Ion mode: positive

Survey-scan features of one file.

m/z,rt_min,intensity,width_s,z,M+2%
130.969,2.05,2.9e1,7,-,-
158.962,2.08,6.1e1,8,-,-
171.117,2.08,1.8e1,4,-,-
239.108,2.09,3.3e1,5,-,-
184.063,2.11,4.5e1,3,-,-
246.147,2.11,3.1e1,5,-,-
102.091,2.11,1.7e1,10,-,-
241.159,2.12,3.1e1,10,-,-
291.089,2.13,2.6e1,6,-,-
550.111,2.13,1.7e1,5,-,-
275.113,2.13,1.6e1,4,-,-
156.030,2.14,2.4e1,4,-,-
268.104,2.15,4.2e1,5,-,-
422.115,2.15,2.5e1,4,-,-
378.729,2.15,2.5e1,3,-,-
123.048,2.15,1.7e1,4,-,-
111.021,2.15,1.6e1,5,-,-
230.152,2.16,2.5e1,4,-,-
568.134,2.19,5.6e1,5,-,-
203.080,2.19,3.4e1,3,-,-
113.966,2.22,4.9e1,23,-,-
275.111,2.24,3.9e1,4,-,-
151.099,2.26,1.8e1,4,-,-
308.101,2.26,1.6e1,5,-,-
155.007,2.26,1.5e1,3,-,-
335.131,2.27,3.8e1,3,-,-
209.047,2.27,3.6e1,4,-,-
347.195,2.29,2.2e1,4,-,-
166.085,2.29,2.1e1,5,-,-
141.061,2.29,1.7e1,3,-,-
111.024,2.29,1.6e1,10,-,-
538.133,2.30,7.2e1,4,1,-
140.051,2.30,1.5e1,5,-,-
286.146,2.31,4.8e1,7,-,-
388.219,2.32,2.9e1,3,-,-
215.141,2.36,4.3e1,11,-,-
155.006,2.36,1.8e1,6,-,-
139.031,2.36,1.5e1,4,-,-
179.049,2.37,3.4e1,3,-,-
130.968,2.39,4.1e1,27,-,-
120.084,2.39,1.8e1,3,-,-
459.211,2.40,2.0e1,4,-,-
179.047,2.41,3.5e1,5,-,-
328.202,2.42,2.7e1,4,-,-
121.087,2.42,2.2e1,3,-,-
260.196,2.43,1.8e1,2,-,-
187.060,2.44,3.1e1,5,-,-
375.181,2.44,1.5e1,6,-,-
334.169,2.46,1.8e1,5,-,-
141.961,2.47,6.5e1,39,-,-
443.165,2.47,2.8e1,4,-,-
348.173,2.47,2.0e1,4,-,-
128.957,2.48,3.5e1,5,-,-
288.193,2.48,2.2e1,2,-,-
279.105,2.50,4.4e1,2,-,-
107.049,2.54,2.7e1,3,-,-
149.061,2.55,7.5e1,3,-,-
103.055,2.55,5.7e1,3,-,-
120.348,2.55,2.6e1,2,-,-
452.173,2.55,3.8e1,7,-,-
188.036,2.56,3.0e1,2,-,-
522.263,2.56,2.5e1,3,-,-
379.162,2.57,2.4e1,3,-,-
219.134,2.57,2.0e1,4,-,-
179.068,2.58,7.6e1,3,-,-
745.361,2.58,3.5e1,4,-,-
344.084,2.59,4.3e1,3,-,-
141.961,2.60,5.5e1,11,-,-
434.166,2.60,5.1e1,3,-,-
206.050,2.60,2.3e1,4,-,-
295.134,2.61,3.9e1,3,-,-
332.181,2.62,3.2e1,5,-,-
200.146,2.63,1.7e1,4,-,-
252.072,2.64,2.3e1,3,-,-
369.999,2.65,6.3e1,3,-,-
318.200,2.65,3.7e1,4,-,-
157.132,2.65,2.0e1,3,-,-
137.021,2.65,1.7e1,3,-,-
433.194,2.67,2.8e1,3,-,-
111.019,2.68,1.9e1,3,-,-
449.235,2.68,1.5e1,3,-,-
233.150,2.70,3.8e1,4,-,-
202.112,2.71,5.2e1,4,-,-
422.167,2.71,4.3e1,3,-,-
290.172,2.72,3.4e1,2,-,-
132.105,2.72,2.5e1,3,-,-
494.237,2.72,2.0e1,3,-,-
279.135,2.73,7.7e1,3,-,-
201.123,2.73,3.1e1,3,-,-
177.058,2.74,2.5e1,4,-,-
531.173,2.74,2.1e1,2,-,-
171.032,2.75,2.8e1,5,-,-
111.019,2.75,2.0e1,5,-,-
158.080,2.76,2.8e1,4,-,-
308.099,2.77,5.7e1,7,-,-
171.112,2.77,1.8e1,4,-,-
157.135,2.77,1.7e1,3,-,-
308.093,2.78,6.0e1,6,-,-
128.953,2.80,4.6e1,31,-,-
156.067,2.80,1.9e1,3,-,-
